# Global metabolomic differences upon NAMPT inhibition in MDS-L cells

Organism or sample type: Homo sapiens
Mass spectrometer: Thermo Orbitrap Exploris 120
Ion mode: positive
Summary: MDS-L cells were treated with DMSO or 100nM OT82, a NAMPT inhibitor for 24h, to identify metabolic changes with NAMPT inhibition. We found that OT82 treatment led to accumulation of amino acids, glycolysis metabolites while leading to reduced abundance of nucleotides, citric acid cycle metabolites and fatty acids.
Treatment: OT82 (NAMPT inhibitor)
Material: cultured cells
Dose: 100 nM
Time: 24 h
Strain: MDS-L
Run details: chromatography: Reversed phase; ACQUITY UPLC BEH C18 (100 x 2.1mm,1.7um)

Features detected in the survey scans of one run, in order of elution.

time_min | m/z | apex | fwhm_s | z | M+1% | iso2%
3.78 | 961.814 | 4.4e4 | 1 | - | - | -
3.78 | 812.839 | 3.6e4 | 1 | - | - | -
3.78 | 598.848 | 3.5e4 | 2 | - | - | -
3.78 | 848.539 | 3.5e4 | 2 | - | - | -
3.78 | 794.568 | 3.2e4 | 2 | - | - | -
3.78 | 731.543 | 3.1e4 | 2 | - | - | -
3.78 | 114.091 | 3.1e4 | 2 | - | - | -
3.78 | 723.858 | 3.1e4 | 2 | - | - | -
3.78 | 754.536 | 3.3e5 | 2 | 1 | 46 | -
3.78 | 725.557 | 2.9e5 | 2 | 1 | 46 | -
3.78 | 413.885 | 2.7e5 | 2 | - | - | -
3.78 | 345.898 | 2.3e5 | 2 | - | - | -
3.78 | 172.094 | 2.0e5 | 1 | - | - | -
3.78 | 780.553 | 1.9e5 | 4 | 1 | 46 | -
3.78 | 317.903 | 1.8e5 | 2 | - | - | -
3.78 | 242.925 | 1.5e5 | 3 | - | - | -
3.78 | 783.573 | 8.5e4 | 2 | - | - | -
3.78 | 149.023 | 8.1e4 | 1 | - | - | -
3.78 | 756.553 | 7.3e4 | 2 | - | - | -
3.78 | 806.570 | 7.1e4 | 2 | - | - | -
3.78 | 744.555 | 6.6e4 | 2 | - | - | -
3.78 | 747.574 | 6.5e4 | 1 | - | - | -
3.78 | 106.086 | 6.3e4 | 1 | - | - | -
3.78 | 927.820 | 5.8e4 | 1 | - | - | -
3.78 | 369.351 | 5.6e4 | 2 | - | - | -
3.78 | 728.521 | 5.4e4 | 1 | - | - | -
3.78 | 330.163 | 5.2e4 | 1 | - | - | -
3.78 | 104.107 | 5.1e4 | 1 | - | - | -
3.78 | 805.347 | 4.9e4 | 2 | - | - | -
3.78 | 771.353 | 4.7e4 | 1 | - | - | -
3.78 | 788.557 | 4.0e4 | 2 | - | - | -
3.78 | 740.521 | 3.8e4 | 2 | - | - | -
3.78 | 720.591 | 3.5e4 | 2 | - | - | -
3.79 | 121.966 | 4.7e5 | 4 | - | - | -
3.79 | 194.118 | 3.7e5 | 1 | - | - | -
3.79 | 165.113 | 3.3e5 | 2 | - | - | -
3.79 | 330.204 | 3.0e5 | 1 | - | - | -
3.79 | 123.964 | 2.8e5 | 4 | - | - | -
3.79 | 289.177 | 2.5e5 | 1 | - | - | -
3.79 | 248.164 | 2.5e5 | 2 | - | - | -
3.79 | 103.956 | 2.2e5 | 5 | - | - | -
3.79 | 222.954 | 2.2e5 | 1 | - | - | -
3.79 | 288.193 | 2.0e5 | 1 | - | - | -
3.79 | 206.140 | 2.0e5 | 1 | - | - | -
3.79 | 249.915 | 1.9e5 | 2 | - | - | -
3.79 | 277.910 | 1.9e5 | 2 | - | - | -
3.79 | 429.240 | 1.8e5 | 4 | 1 | 25 | -
3.79 | 158.154 | 1.4e5 | 2 | - | - | -
3.79 | 105.954 | 9.0e4 | 4 | - | - | -
3.79 | 766.575 | 7.5e4 | 1 | 1 | 50 | -
3.79 | 735.574 | 6.3e4 | 1 | - | - | -
3.79 | 258.146 | 6.3e4 | 2 | - | - | -
3.79 | 304.894 | 4.6e5 | 2 | - | - | -
3.79 | 312.193 | 2.9e5 | 1 | - | - | -
3.79 | 353.220 | 2.7e5 | 1 | - | - | -
3.79 | 213.142 | 1.2e5 | 1 | - | - | -
3.79 | 311.896 | 4.7e5 | 1 | - | - | -
3.79 | 93.503 | 3.8e5 | 1 | - | - | -
3.79 | 357.877 | 3.4e5 | 1 | - | - | -
3.79 | 118.086 | 3.4e5 | 2 | - | - | -
3.79 | 295.881 | 2.7e5 | 1 | - | - | -
3.79 | 209.946 | 1.6e5 | 1 | - | - | -
3.80 | 200.001 | 4.8e5 | 3 | - | - | -
3.80 | 733.558 | 4.6e5 | 4 | - | - | -
3.80 | 290.887 | 4.4e5 | 1 | - | - | -
3.80 | 102.553 | 3.9e5 | 2 | - | - | -
3.80 | 145.981 | 3.8e5 | 2 | - | - | -
3.80 | 354.932 | 3.8e5 | 3 | - | - | -
3.80 | 306.917 | 3.7e5 | 1 | - | - | -
3.80 | 336.908 | 3.7e5 | 1 | - | - | -
3.80 | 70.991 | 3.7e5 | 1 | - | - | -
3.80 | 190.489 | 3.7e5 | 2 | - | - | -
3.80 | 114.518 | 3.7e5 | 2 | - | - | -
3.80 | 116.962 | 3.6e5 | 2 | - | - | -
3.80 | 92.005 | 3.5e5 | 2 | - | - | -
3.80 | 152.047 | 3.4e5 | 1 | - | - | -
3.80 | 106.520 | 3.3e5 | 2 | - | - | -
3.80 | 153.033 | 3.3e5 | 1 | - | - | -
3.80 | 326.920 | 3.2e5 | 2 | - | - | -
3.80 | 304.916 | 3.2e5 | 1 | - | - | -
3.80 | 119.957 | 3.1e5 | 2 | - | - | -
3.80 | 315.929 | 3.0e5 | 1 | - | - | -
3.80 | 304.922 | 3.0e5 | 1 | - | - | -
3.80 | 118.029 | 2.9e5 | 2 | - | - | -
3.80 | 407.825 | 2.8e5 | 2 | - | - | -
3.80 | 411.820 | 2.5e5 | 1 | - | - | -
3.80 | 127.968 | 2.4e5 | 1 | - | - | -
3.80 | 162.967 | 2.4e5 | 1 | - | - | -
3.80 | 114.526 | 2.4e5 | 2 | - | - | -
3.80 | 210.013 | 2.4e5 | 2 | - | - | -
3.80 | 82.022 | 2.3e5 | 4 | - | - | -
3.80 | 113.515 | 2.3e5 | 2 | - | - | -
3.80 | 302.921 | 2.0e5 | 1 | - | - | -
3.80 | 100.957 | 2.0e5 | 2 | - | - | -
3.80 | 366.798 | 2.0e5 | 2 | - | - | -
3.80 | 221.994 | 1.9e5 | 3 | - | - | -
3.80 | 412.740 | 1.7e5 | 2 | - | - | -
3.80 | 191.487 | 1.5e5 | 1 | - | - | -
3.80 | 101.009 | 1.3e5 | 1 | - | - | -
3.80 | 286.892 | 4.8e5 | 1 | - | - | -
3.80 | 118.028 | 4.6e5 | 2 | - | - | -
3.80 | 285.894 | 4.6e5 | 1 | - | - | -
3.80 | 406.748 | 4.5e5 | 3 | 2 | 65 | -
3.80 | 133.031 | 4.4e5 | 2 | - | - | -
3.80 | 142.984 | 4.4e5 | 2 | - | - | -
3.80 | 83.536 | 4.2e5 | 2 | - | - | -
3.80 | 327.919 | 4.2e5 | 1 | 1 | 30 | 94
3.80 | 176.492 | 4.2e5 | 2 | - | - | -
3.80 | 169.984 | 4.1e5 | 2 | - | - | -
3.80 | 114.558 | 3.8e5 | 2 | - | - | -
3.80 | 83.038 | 3.7e5 | 1 | - | - | -
3.80 | 107.518 | 3.5e5 | 2 | - | - | -
3.80 | 450.727 | 3.1e5 | 1 | - | - | -
3.80 | 309.895 | 3.1e5 | 1 | - | - | -
3.80 | 213.010 | 3.1e5 | 2 | - | - | -
3.80 | 312.943 | 3.0e5 | 1 | - | - | -
3.80 | 124.964 | 2.9e5 | 2 | - | - | -
3.80 | 133.030 | 2.8e5 | 1 | - | - | -
3.80 | 88.004 | 2.6e5 | 2 | - | - | -
3.80 | 157.974 | 2.5e5 | 2 | - | - | -
3.80 | 418.748 | 2.5e5 | 2 | - | - | -
3.80 | 419.756 | 2.4e5 | 2 | - | - | -
3.80 | 255.939 | 2.4e5 | 2 | - | - | -
3.80 | 155.987 | 2.1e5 | 3 | - | - | -
3.80 | 131.034 | 2.0e5 | 1 | - | - | -
3.80 | 810.601 | 1.9e5 | 3 | - | - | -
3.80 | 178.981 | 1.6e5 | 1 | - | - | -
3.80 | 292.913 | 1.5e5 | 1 | - | - | -
3.80 | 243.028 | 1.4e5 | 1 | - | - | -
3.81 | 184.485 | 4.8e5 | 5 | - | - | -
3.81 | 119.514 | 4.3e5 | 6 | - | - | -
3.81 | 102.533 | 4.2e5 | 1 | - | - | -
3.81 | 224.988 | 4.1e5 | 5 | - | - | -
3.81 | 104.031 | 3.7e5 | 4 | - | - | -
3.81 | 271.894 | 3.2e5 | 2 | - | - | -
3.81 | 118.017 | 3.0e5 | 5 | - | - | -
3.81 | 224.992 | 2.9e5 | 4 | - | - | -
3.81 | 174.999 | 2.8e5 | 1 | - | - | -
3.81 | 782.570 | 2.7e5 | 3 | - | - | -
3.81 | 163.491 | 2.6e5 | 2 | - | - | -
3.81 | 135.970 | 2.5e5 | 2 | - | - | -
3.81 | 326.937 | 2.5e5 | 2 | - | - | -
3.81 | 431.756 | 2.4e5 | 2 | - | - | -
3.81 | 808.586 | 2.2e5 | 2 | - | - | -
3.81 | 187.994 | 2.1e5 | 2 | - | - | -
3.81 | 155.975 | 2.0e5 | 2 | - | - | -
3.81 | 746.606 | 2.0e5 | 2 | - | - | -
3.81 | 290.913 | 1.6e5 | 1 | - | - | -
3.81 | 352.291 | 4.1e5 | 2 | - | - | -
3.81 | 131.035 | 3.8e5 | 4 | - | - | -
3.81 | 142.959 | 3.5e5 | 3 | - | - | -
3.81 | 123.049 | 3.3e5 | 2 | - | - | -
3.81 | 203.022 | 3.0e5 | 1 | - | - | -
3.81 | 129.524 | 2.5e5 | 2 | - | - | -
3.81 | 191.001 | 2.4e5 | 4 | - | - | -
3.81 | 361.222 | 2.1e5 | 2 | - | - | -
3.81 | 129.536 | 2.0e5 | 1 | - | - | -
3.81 | 784.585 | 1.7e5 | 2 | - | - | -
3.82 | 131.022 | 4.5e5 | 6 | - | - | -
3.82 | 70.013 | 4.0e5 | 4 | - | - | -
3.82 | 96.515 | 3.3e5 | 9 | - | - | -
3.82 | 150.988 | 3.1e5 | 6 | - | - | -
3.82 | 760.586 | 3.0e5 | 3 | - | - | -
3.82 | 161.494 | 3.0e5 | 3 | - | - | -
3.82 | 181.996 | 2.9e5 | 6 | - | - | -
3.82 | 139.041 | 2.8e5 | 9 | - | - | -
3.82 | 407.756 | 2.5e5 | 2 | - | - | -
3.82 | 313.929 | 2.5e5 | 5 | - | - | -
3.82 | 213.946 | 1.9e5 | 2 | - | - | -
3.82 | 196.994 | 4.8e5 | 6 | - | - | -
3.82 | 117.026 | 3.9e5 | 4 | - | - | -
3.82 | 127.972 | 3.5e5 | 5 | - | - | -
3.82 | 96.011 | 2.9e5 | 4 | - | - | -
3.83 | 193.999 | 1.7e5 | 3 | - | - | -
3.83 | 193.504 | 2.0e5 | 2 | - | - | -
3.83 | 169.002 | 2.5e5 | 5 | - | - | -
3.85 | 876.118 | 2.7e5 | 2 | - | - | -
3.86 | 123.040 | 1.9e5 | 9 | - | - | -
3.87 | 354.932 | 1.7e5 | 10 | - | - | -
3.88 | 150.014 | 3.6e5 | 12 | - | - | -
3.88 | 114.517 | 2.2e5 | 7 | - | - | -
3.88 | 224.992 | 1.9e5 | 4 | - | - | -
3.88 | 121.966 | 2.3e5 | 4 | - | - | -
3.88 | 950.485 | 3.0e5 | 2 | - | - | -
3.89 | 138.495 | 2.3e5 | 10 | - | - | -
3.89 | 145.986 | 2.0e5 | 4 | - | - | -
3.89 | 829.920 | 1.8e5 | 2 | - | - | -
3.89 | 109.516 | 1.7e5 | 3 | - | - | -
3.90 | 94.003 | 1.9e5 | 5 | - | - | -
3.90 | 132.004 | 3.1e5 | 12 | - | - | -
3.90 | 117.027 | 2.3e5 | 9 | - | - | -
3.91 | 93.004 | 3.3e5 | 7 | - | - | -
3.91 | 141.995 | 1.4e5 | 1 | - | - | -
3.92 | 101.012 | 2.4e5 | 4 | - | - | -
3.92 | 199.029 | 1.8e5 | 10 | - | - | -
3.92 | 893.819 | 1.7e5 | 3 | - | - | -
3.92 | 99.515 | 2.2e5 | 3 | - | - | -
3.92 | 83.536 | 1.5e5 | 2 | - | - | -
3.92 | 174.957 | 1.4e5 | 8 | - | - | -
3.92 | 201.976 | 1.3e5 | 5 | - | - | -
